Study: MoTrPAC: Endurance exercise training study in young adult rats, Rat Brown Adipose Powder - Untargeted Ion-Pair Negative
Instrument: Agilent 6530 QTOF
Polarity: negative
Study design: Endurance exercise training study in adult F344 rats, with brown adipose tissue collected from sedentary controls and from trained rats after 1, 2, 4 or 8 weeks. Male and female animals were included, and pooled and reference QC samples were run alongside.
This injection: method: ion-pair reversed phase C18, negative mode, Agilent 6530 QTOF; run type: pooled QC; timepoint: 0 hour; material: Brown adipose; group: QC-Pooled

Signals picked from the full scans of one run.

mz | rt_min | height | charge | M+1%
435.966 | 4.01 | 3.1e3 | - | -
492.945 | 4.01 | 2.7e3 | - | -
482.984 | 4.01 | 2.5e3 | - | -
550.894 | 4.01 | 2.3e3 | - | -
398.982 | 4.03 | 6.5e3 | - | -
456.996 | 4.03 | 4.4e3 | - | -
422.997 | 4.03 | 3.6e3 | - | -
394.961 | 4.03 | 2.7e3 | - | -
593.952 | 4.03 | 2.5e3 | - | -
416.979 | 4.04 | 3.9e3 | - | -
574.947 | 4.04 | 3.4e3 | 1 | 45
510.934 | 4.04 | 2.4e3 | - | -
552.888 | 4.04 | 2.3e3 | - | -
580.985 | 4.04 | 2.2e3 | - | -
216.854 | 4.06 | 5.7e3 | - | -
59.015 | 4.06 | 2.2e3 | - | -
141.017 | 4.08 | 8.0e3 | - | -
130.945 | 4.08 | 5.9e3 | - | -
368.924 | 4.08 | 2.6e3 | - | -
244.014 | 4.08 | 2.5e3 | - | -
374.993 | 4.09 | 5.5e3 | - | -
429.950 | 4.09 | 4.3e3 | - | -
189.957 | 4.09 | 2.9e3 | - | -
251.975 | 4.09 | 2.2e3 | - | -
392.965 | 4.11 | 5.4e3 | 1 | 24
124.008 | 4.11 | 2.4e3 | - | -
236.972 | 4.13 | 5.1e3 | - | -
556.971 | 4.14 | 4.4e3 | - | -
480.985 | 4.14 | 4.4e3 | - | -
447.922 | 4.14 | 4.0e3 | - | -
511.953 | 4.14 | 4.0e3 | - | -
334.977 | 4.14 | 2.3e3 | - | -
611.925 | 4.14 | 2.3e3 | - | -
656.937 | 4.14 | 2.2e3 | - | -
299.006 | 4.16 | 7.8e3 | - | -
267.935 | 4.16 | 4.5e3 | - | -
400.979 | 4.16 | 2.5e3 | - | -
531.921 | 4.16 | 2.2e3 | - | -
434.951 | 4.18 | 3.6e3 | - | -
232.869 | 4.18 | 3.5e3 | - | -
605.911 | 4.18 | 3.0e3 | - | -
538.999 | 4.18 | 2.9e3 | - | -
525.899 | 4.19 | 2.4e3 | - | -
550.889 | 4.19 | 2.3e3 | - | -
476.963 | 4.19 | 2.2e3 | - | -
340.994 | 4.21 | 3.5e3 | - | -
558.959 | 4.21 | 2.3e3 | - | -
289.882 | 4.21 | 2.2e3 | - | -
347.947 | 4.23 | 3.9e3 | - | -
199.851 | 4.24 | 3.0e3 | - | -
282.084 | 4.26 | 4.0e3 | - | -
132.031 | 4.29 | 9.1e3 | - | -
231.956 | 4.29 | 8.3e3 | - | -
442.069 | 4.29 | 3.1e3 | - | -
324.999 | 4.29 | 3.0e3 | - | -
342.972 | 4.29 | 2.7e3 | - | -
386.987 | 4.29 | 2.3e3 | - | -
436.052 | 4.31 | 5.9e3 | - | -
115.921 | 4.31 | 3.8e3 | - | -
472.998 | 4.31 | 3.1e3 | 1 | 40
244.964 | 4.31 | 2.7e3 | - | -
458.035 | 4.31 | 2.2e3 | - | -
287.050 | 4.33 | 9.2e3 | 1 | 12
317.980 | 4.33 | 7.8e3 | 1 | 27
303.015 | 4.33 | 5.2e3 | - | -
320.987 | 4.33 | 4.8e3 | 1 | 35
229.999 | 4.34 | 3.5e3 | - | -
200.973 | 4.34 | 2.5e3 | - | -
335.049 | 4.38 | 7.0e3 | - | -
267.941 | 4.39 | 3.5e3 | - | -
165.006 | 4.41 | 9.1e3 | - | -
197.032 | 4.41 | 8.1e3 | - | -
325.010 | 4.41 | 2.4e3 | - | -
373.025 | 4.41 | 2.2e3 | - | -
166.013 | 4.43 | 2.5e3 | - | -
342.983 | 4.44 | 2.2e3 | - | -
440.967 | 4.46 | 2.3e3 | - | -
423.003 | 4.48 | 2.9e3 | - | -
576.937 | 4.49 | 2.9e3 | - | -
365.135 | 4.51 | 4.0e3 | 1 | 31
498.984 | 4.51 | 2.8e3 | - | -
394.963 | 4.51 | 2.3e3 | - | -
474.968 | 4.53 | 5.2e3 | - | -
576.941 | 4.53 | 2.3e3 | - | -
587.935 | 4.53 | 2.2e3 | - | -
398.982 | 4.54 | 5.6e3 | - | -
480.985 | 4.54 | 4.0e3 | - | -
435.966 | 4.54 | 3.3e3 | - | -
232.870 | 4.54 | 3.1e3 | - | -
400.979 | 4.54 | 2.3e3 | - | -
463.013 | 4.54 | 2.3e3 | - | -
381.009 | 4.56 | 4.2e3 | - | -
422.998 | 4.56 | 3.3e3 | - | -
412.934 | 4.56 | 2.3e3 | - | -
374.993 | 4.58 | 4.3e3 | - | -
511.953 | 4.58 | 4.0e3 | 1 | 32
516.956 | 4.58 | 3.2e3 | 1 | 54
598.957 | 4.58 | 2.5e3 | - | -
494.937 | 4.58 | 2.5e3 | - | -
492.943 | 4.58 | 2.4e3 | - | -
658.941 | 4.58 | 2.1e3 | - | -
299.007 | 4.59 | 5.7e3 | - | -
556.969 | 4.59 | 3.0e3 | 1 | 43
416.980 | 4.59 | 2.6e3 | - | -
574.952 | 4.59 | 2.5e3 | - | -
592.941 | 4.59 | 2.2e3 | - | -
429.950 | 4.61 | 4.6e3 | - | -
476.964 | 4.61 | 2.4e3 | - | -
373.992 | 4.61 | 2.3e3 | - | -
318.976 | 4.61 | 2.3e3 | - | -
422.037 | 4.66 | 5.1e3 | - | -
173.102 | 4.66 | 3.8e3 | - | -
480.050 | 4.66 | 2.5e3 | - | -
331.091 | 4.66 | 2.4e3 | - | -
562.050 | 4.66 | 2.3e3 | - | -
246.075 | 4.68 | 1.0e4 | 1 | 17
404.064 | 4.68 | 7.3e3 | 1 | 22
340.034 | 4.68 | 6.6e3 | 1 | 27
527.094 | 4.68 | 4.4e3 | 1 | 45
419.029 | 4.68 | 4.3e3 | 1 | 42
360.163 | 4.68 | 4.0e3 | - | -
498.020 | 4.68 | 4.0e3 | - | -
394.947 | 4.68 | 3.9e3 | 1 | 37
451.114 | 4.68 | 3.2e3 | - | -
346.056 | 4.68 | 2.8e3 | - | -
609.099 | 4.68 | 2.8e3 | - | -
303.989 | 4.68 | 2.7e3 | - | -
582.015 | 4.68 | 2.5e3 | - | -
518.152 | 4.68 | 2.4e3 | - | -
470.977 | 4.68 | 2.4e3 | - | -
503.008 | 4.68 | 2.4e3 | - | -
591.125 | 4.68 | 2.2e3 | - | -
337.026 | 4.69 | 1.1e4 | 1 | 25
442.084 | 4.69 | 9.6e3 | - | -
427.119 | 4.69 | 6.6e3 | 1 | 31
443.088 | 4.69 | 5.0e3 | - | -
445.092 | 4.69 | 4.7e3 | 1 | 38
509.122 | 4.69 | 4.7e3 | - | -
337.928 | 4.69 | 4.6e3 | - | -
173.963 | 4.69 | 4.3e3 | - | -
372.993 | 4.69 | 3.9e3 | - | -
532.176 | 4.69 | 3.6e3 | - | -
486.067 | 4.69 | 3.3e3 | - | -
280.013 | 4.69 | 3.0e3 | - | -
103.921 | 4.69 | 3.0e3 | - | -
328.078 | 4.69 | 2.9e3 | - | -
334.920 | 4.69 | 2.7e3 | - | -
614.181 | 4.69 | 2.6e3 | - | -
377.937 | 4.69 | 2.4e3 | - | -
502.105 | 4.69 | 2.4e3 | - | -
433.136 | 4.69 | 2.4e3 | - | -
436.149 | 4.69 | 2.4e3 | - | -
524.087 | 4.69 | 2.3e3 | - | -
512.987 | 4.69 | 2.2e3 | - | -
424.035 | 4.69 | 2.2e3 | - | -
603.078 | 4.69 | 2.2e3 | - | -
485.034 | 4.71 | 3.1e3 | - | -
580.027 | 4.71 | 2.7e3 | 1 | 48
124.008 | 4.71 | 2.7e3 | - | -
454.997 | 4.71 | 2.6e3 | - | -
537.001 | 4.71 | 2.5e3 | - | -
504.039 | 4.73 | 3.4e3 | - | -
199.852 | 4.76 | 2.6e3 | - | -
501.032 | 4.78 | 2.7e3 | - | -
531.920 | 4.79 | 2.6e3 | - | -
455.995 | 4.81 | 2.8e3 | - | -
141.017 | 4.84 | 8.6e3 | - | -
529.925 | 4.86 | 4.5e3 | - | -
422.932 | 4.86 | 2.2e3 | - | -
189.957 | 4.89 | 4.7e3 | - | -
476.962 | 4.89 | 2.3e3 | - | -
447.922 | 4.91 | 5.5e3 | - | -
429.950 | 4.91 | 5.5e3 | - | -
383.114 | 4.91 | 4.2e3 | - | -
516.956 | 4.91 | 2.9e3 | - | -
574.947 | 4.91 | 2.3e3 | 1 | 51
494.939 | 4.91 | 2.3e3 | - | -
627.018 | 4.93 | 3.4e3 | 1 | 38
975.208 | 4.94 | 7.8e3 | 1 | 39
997.189 | 4.94 | 4.3e3 | 1 | 31
603.041 | 4.94 | 3.3e3 | 1 | 43
605.910 | 4.94 | 2.8e3 | - | -
394.961 | 4.94 | 2.7e3 | - | -
657.947 | 4.94 | 2.7e3 | 1 | 66
1075.133 | 4.94 | 2.2e3 | - | -
569.103 | 4.96 | 1.1e4 | 1 | 24
365.920 | 4.96 | 9.8e3 | - | -
347.947 | 4.96 | 4.8e3 | - | -
410.939 | 4.96 | 3.2e3 | - | -
660.054 | 4.96 | 3.1e3 | - | -
370.922 | 4.96 | 2.6e3 | - | -
645.089 | 4.98 | 5.5e3 | 1 | 25
368.924 | 4.98 | 2.5e3 | - | -
533.107 | 4.98 | 2.4e3 | - | -
289.883 | 4.98 | 2.4e3 | - | -
492.944 | 4.99 | 2.9e3 | - | -
392.965 | 5.03 | 5.2e3 | - | -
462.927 | 5.03 | 2.7e3 | - | -
236.972 | 5.04 | 5.4e3 | - | -
415.980 | 5.04 | 2.7e3 | - | -
267.935 | 5.06 | 5.9e3 | - | -
491.965 | 5.06 | 2.7e3 | - | -
118.926 | 5.08 | 4.4e3 | - | -
449.918 | 5.08 | 2.6e3 | - | -
334.977 | 5.08 | 2.4e3 | - | -
534.926 | 5.08 | 2.2e3 | - | -
249.979 | 5.09 | 8.3e3 | - | -
611.925 | 5.09 | 2.3e3 | - | -
456.996 | 5.11 | 3.0e3 | - | -
367.916 | 5.13 | 3.9e3 | - | -
574.943 | 5.13 | 2.1e3 | - | -
463.023 | 5.14 | 2.5e3 | - | -
517.141 | 5.16 | 2.5e3 | - | -
545.028 | 5.16 | 2.3e3 | - | -
573.968 | 5.16 | 2.2e3 | - | -
525.006 | 5.17 | 3.6e3 | 1 | 52
340.995 | 5.17 | 3.1e3 | - | -
353.963 | 5.17 | 2.6e3 | - | -
349.940 | 5.17 | 2.3e3 | - | -
499.976 | 5.17 | 2.2e3 | - | -
447.061 | 5.19 | 5.6e3 | 1 | 36
413.984 | 5.19 | 2.4e3 | - | -
274.105 | 5.21 | 3.1e3 | - | -
434.952 | 5.22 | 3.3e3 | - | -
492.939 | 5.22 | 2.2e3 | - | -
316.979 | 5.24 | 4.7e3 | - | -
549.037 | 5.26 | 2.7e3 | - | -
363.922 | 5.26 | 2.3e3 | - | -
544.979 | 5.27 | 9.5e3 | 1 | 31
560.994 | 5.27 | 3.4e3 | - | -
579.971 | 5.27 | 2.7e3 | 1 | 59
913.095 | 5.27 | 2.4e3 | - | -
366.924 | 5.27 | 2.2e3 | - | -
467.035 | 5.29 | 9.4e3 | 1 | 23
891.114 | 5.29 | 6.5e3 | 1 | 37
543.021 | 5.29 | 5.8e3 | 1 | 28
557.985 | 5.29 | 3.8e3 | - | -
566.961 | 5.31 | 2.8e3 | - | -
625.024 | 5.32 | 2.6e3 | - | -
593.952 | 5.32 | 2.6e3 | - | -
679.195 | 5.34 | 1.0e4 | 1 | 29
251.975 | 5.34 | 4.1e3 | - | -
431.943 | 5.36 | 2.3e3 | - | -
415.062 | 5.37 | 5.4e3 | - | -
472.979 | 5.37 | 2.6e3 | - | -
432.984 | 5.39 | 5.2e3 | - | -
195.052 | 5.41 | 2.6e3 | - | -
681.208 | 5.41 | 2.5e3 | - | -
293.047 | 5.42 | 4.1e3 | - | -
375.021 | 5.42 | 3.8e3 | - | -
250.973 | 5.42 | 2.9e3 | - | -
345.959 | 5.42 | 2.8e3 | - | -
329.966 | 5.42 | 2.7e3 | - | -
369.036 | 5.42 | 2.5e3 | - | -
247.963 | 5.44 | 4.2e3 | - | -
293.018 | 5.44 | 3.3e3 | - | -
332.975 | 5.44 | 2.6e3 | - | -
445.911 | 5.44 | 2.2e3 | 1 | 40
241.012 | 5.46 | 4.8e3 | - | -
841.246 | 5.52 | 7.7e3 | 1 | 27
544.147 | 5.52 | 5.3e3 | - | -
546.160 | 5.52 | 2.2e3 | - | -
467.973 | 5.54 | 4.7e3 | - | -
453.009 | 5.54 | 4.2e3 | - | -
412.954 | 5.54 | 3.7e3 | - | -
504.935 | 5.54 | 3.1e3 | - | -
543.959 | 5.54 | 2.6e3 | - | -
443.889 | 5.54 | 2.6e3 | - | -
461.987 | 5.54 | 2.5e3 | - | -
410.954 | 5.54 | 2.3e3 | - | -
599.994 | 5.56 | 9.1e3 | 1 | 25
445.991 | 5.56 | 9.0e3 | 1 | 20
388.979 | 5.56 | 7.9e3 | 1 | 25
371.007 | 5.56 | 7.5e3 | - | -
431.029 | 5.56 | 6.3e3 | - | -
385.971 | 5.56 | 5.3e3 | - | -
645.052 | 5.56 | 5.3e3 | - | -
403.981 | 5.56 | 5.1e3 | - | -
102.976 | 5.56 | 4.5e3 | - | -
603.003 | 5.56 | 3.8e3 | - | -
386.978 | 5.56 | 3.7e3 | - | -
621.976 | 5.56 | 3.4e3 | - | -
865.092 | 5.56 | 3.1e3 | - | -
437.044 | 5.56 | 3.0e3 | - | -
668.991 | 5.56 | 2.9e3 | - | -
859.078 | 5.56 | 2.6e3 | - | -
651.068 | 5.56 | 2.5e3 | - | -
605.001 | 5.56 | 2.4e3 | - | -
560.177 | 5.57 | 5.7e3 | 1 | 37
558.162 | 5.57 | 4.5e3 | 1 | 28
576.173 | 5.57 | 3.6e3 | 1 | 34
442.073 | 5.57 | 3.4e3 | - | -
470.983 | 5.57 | 2.7e3 | - | -
422.932 | 5.59 | 3.9e3 | - | -
214.989 | 5.59 | 2.6e3 | - | -
363.920 | 5.59 | 2.5e3 | - | -
469.035 | 5.59 | 2.3e3 | - | -
232.976 | 5.61 | 4.3e3 | - | -
517.973 | 5.61 | 3.9e3 | - | -
362.291 | 5.61 | 3.8e3 | - | -
465.065 | 5.61 | 2.2e3 | - | -
479.914 | 5.62 | 3.1e3 | - | -
433.177 | 5.62 | 2.7e3 | - | -
146.046 | 5.62 | 2.5e3 | - | -
363.974 | 5.64 | 1.0e4 | 1 | 16
402.946 | 5.64 | 4.3e3 | - | -
342.924 | 5.64 | 4.0e3 | - | -
317.968 | 5.64 | 3.1e3 | - | -
518.886 | 5.64 | 2.4e3 | - | -
286.950 | 5.64 | 2.4e3 | - | -
344.921 | 5.64 | 2.3e3 | - | -
463.934 | 5.64 | 2.3e3 | - | -
417.948 | 5.66 | 9.9e3 | 1 | 27
449.975 | 5.66 | 8.5e3 | 1 | 28
303.952 | 5.66 | 8.2e3 | 1 | 20
399.940 | 5.66 | 6.2e3 | - | -
499.953 | 5.66 | 4.4e3 | 1 | 25
424.929 | 5.66 | 3.6e3 | - | -
330.999 | 5.66 | 3.5e3 | - | -
384.973 | 5.66 | 3.4e3 | - | -
288.951 | 5.66 | 3.1e3 | - | -
270.978 | 5.66 | 3.0e3 | - | -
202.929 | 5.66 | 2.9e3 | - | -
255.011 | 5.66 | 2.3e3 | - | -
251.018 | 5.66 | 2.3e3 | - | -
112.988 | 5.67 | 1.0e4 | - | -
99.009 | 5.67 | 8.7e3 | - | -
132.924 | 5.67 | 7.4e3 | - | -
595.938 | 5.67 | 7.3e3 | - | -
175.024 | 5.67 | 4.9e3 | - | -
481.948 | 5.67 | 4.7e3 | - | -
115.921 | 5.67 | 4.4e3 | - | -
445.979 | 5.67 | 4.0e3 | - | -
648.199 | 5.67 | 3.6e3 | - | -
365.036 | 5.67 | 3.4e3 | - | -
324.094 | 5.67 | 3.3e3 | - | -
593.947 | 5.67 | 3.3e3 | - | -
451.008 | 5.67 | 3.2e3 | - | -
444.994 | 5.67 | 3.0e3 | - | -
308.988 | 5.67 | 2.9e3 | - | -
575.940 | 5.67 | 2.8e3 | - | -
181.012 | 5.67 | 2.5e3 | - | -
427.965 | 5.67 | 2.3e3 | - | -
677.940 | 5.67 | 2.2e3 | - | -
385.959 | 5.67 | 2.2e3 | - | -
380.030 | 5.69 | 9.3e3 | - | -
366.015 | 5.69 | 5.1e3 | - | -
111.009 | 5.69 | 5.1e3 | - | -
57.035 | 5.69 | 5.0e3 | - | -
689.019 | 5.69 | 4.9e3 | 1 | 48
369.008 | 5.69 | 4.9e3 | - | -
525.044 | 5.69 | 3.8e3 | 1 | 47
413.002 | 5.69 | 2.7e3 | - | -
437.047 | 5.69 | 2.6e3 | - | -
189.005 | 5.69 | 2.4e3 | - | -
107.037 | 5.69 | 2.3e3 | - | -
462.032 | 5.69 | 2.2e3 | - | -
509.033 | 5.69 | 2.2e3 | - | -
85.030 | 5.69 | 2.2e3 | - | -
475.010 | 5.71 | 5.5e3 | 1 | 23
521.046 | 5.71 | 5.4e3 | - | -
589.106 | 5.71 | 5.2e3 | - | -
593.032 | 5.71 | 5.2e3 | - | -
575.019 | 5.71 | 4.8e3 | - | -
145.014 | 5.71 | 4.8e3 | - | -
100.934 | 5.71 | 4.7e3 | - | -
312.095 | 5.71 | 4.5e3 | - | -
669.016 | 5.71 | 3.9e3 | - | -
597.032 | 5.71 | 3.0e3 | - | -
397.032 | 5.71 | 2.9e3 | - | -
516.007 | 5.71 | 2.8e3 | - | -
464.032 | 5.71 | 2.7e3 | - | -
591.101 | 5.71 | 2.6e3 | - | -
479.954 | 5.71 | 2.5e3 | - | -
337.014 | 5.71 | 2.4e3 | - | -
130.945 | 5.72 | 8.8e3 | - | -
302.067 | 5.72 | 7.9e3 | - | -
141.017 | 5.72 | 7.7e3 | - | -
399.028 | 5.72 | 7.2e3 | 1 | 24
349.013 | 5.72 | 4.5e3 | - | -
434.989 | 5.72 | 3.4e3 | - | -
124.008 | 5.72 | 3.1e3 | - | -
668.101 | 5.72 | 2.8e3 | - | -
352.981 | 5.72 | 2.7e3 | - | -
552.982 | 5.72 | 2.5e3 | - | -
424.078 | 5.72 | 2.5e3 | - | -
304.066 | 5.72 | 2.3e3 | - | -
554.983 | 5.74 | 3.3e3 | - | -
251.975 | 5.79 | 4.0e3 | - | -
263.995 | 5.79 | 3.1e3 | - | -
316.979 | 5.79 | 2.3e3 | - | -
447.923 | 5.79 | 2.2e3 | - | -
234.977 | 5.81 | 5.9e3 | - | -
365.920 | 5.81 | 4.6e3 | - | -
423.039 | 5.84 | 2.3e3 | - | -
290.946 | 5.84 | 2.2e3 | - | -
391.968 | 5.86 | 2.9e3 | - | -
119.036 | 5.87 | 4.1e3 | - | -
103.921 | 5.87 | 2.2e3 | - | -
102.977 | 5.89 | 9.8e3 | - | -
